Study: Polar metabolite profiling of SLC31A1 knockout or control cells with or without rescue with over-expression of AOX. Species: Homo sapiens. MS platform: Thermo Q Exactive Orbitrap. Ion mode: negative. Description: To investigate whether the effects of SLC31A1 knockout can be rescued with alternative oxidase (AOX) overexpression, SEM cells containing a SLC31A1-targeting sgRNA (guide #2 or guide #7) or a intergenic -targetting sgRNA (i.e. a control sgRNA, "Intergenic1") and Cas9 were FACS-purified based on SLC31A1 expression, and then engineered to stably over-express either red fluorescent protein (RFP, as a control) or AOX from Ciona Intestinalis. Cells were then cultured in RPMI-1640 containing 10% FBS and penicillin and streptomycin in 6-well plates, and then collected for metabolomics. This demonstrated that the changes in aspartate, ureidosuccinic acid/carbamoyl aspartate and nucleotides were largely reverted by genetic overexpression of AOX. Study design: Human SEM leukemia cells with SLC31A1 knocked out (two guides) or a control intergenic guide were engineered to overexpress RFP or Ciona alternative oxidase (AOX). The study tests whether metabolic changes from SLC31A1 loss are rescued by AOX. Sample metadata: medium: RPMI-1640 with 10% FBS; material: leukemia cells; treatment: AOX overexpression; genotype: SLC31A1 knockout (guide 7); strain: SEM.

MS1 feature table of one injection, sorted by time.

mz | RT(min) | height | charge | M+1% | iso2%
422.065 | 8.88 | 3.3e5 | - | - | -
361.079 | 8.88 | 2.9e5 | - | - | -
392.052 | 8.88 | 2.9e5 | - | - | -
381.049 | 8.88 | 2.7e5 | - | - | -
426.936 | 8.88 | 2.2e5 | - | - | -
693.124 | 8.90 | 1.6e5 | 1 | 26 | -
351.103 | 8.90 | 1.5e5 | - | - | -
678.141 | 8.90 | 1.1e5 | - | - | -
550.062 | 8.90 | 8.0e4 | - | - | -
389.013 | 8.91 | 6.1e5 | 1 | 7 | -
544.070 | 8.91 | 3.2e5 | 1 | 10 | -
463.110 | 8.91 | 3.0e5 | - | - | -
310.078 | 8.91 | 2.7e5 | - | - | -
351.022 | 8.93 | 1.6e5 | - | - | -
157.014 | 8.93 | 7.8e5 | - | - | -
334.077 | 8.93 | 4.9e5 | 1 | 6 | -
248.050 | 8.93 | 4.4e5 | - | - | -
440.105 | 8.93 | 3.6e5 | - | - | -
354.065 | 8.93 | 3.4e5 | - | - | -
393.069 | 8.93 | 2.9e5 | - | - | -
563.949 | 8.93 | 2.6e5 | - | - | -
488.075 | 8.93 | 2.4e5 | - | - | -
83.014 | 8.96 | 1.2e6 | - | - | -
507.080 | 8.96 | 6.0e5 | - | - | -
128.007 | 8.96 | 6.0e5 | - | - | -
95.014 | 8.96 | 5.1e5 | - | - | -
231.063 | 8.96 | 3.8e5 | - | - | -
339.960 | 8.96 | 3.5e5 | - | - | -
535.074 | 8.96 | 3.5e5 | - | - | -
499.094 | 8.96 | 3.1e5 | - | - | -
536.077 | 8.96 | 2.8e5 | - | - | -
88.012 | 8.98 | 4.1e5 | - | - | -
112.012 | 8.98 | 3.4e5 | - | - | -
333.068 | 8.98 | 3.1e5 | - | - | -
309.083 | 8.98 | 2.9e5 | - | - | -
175.076 | 9.01 | 6.9e5 | - | - | -
174.983 | 9.01 | 6.5e5 | - | - | -
379.069 | 9.01 | 4.9e5 | - | - | -
458.040 | 9.01 | 3.2e5 | - | - | -
234.992 | 9.01 | 2.5e5 | - | - | -
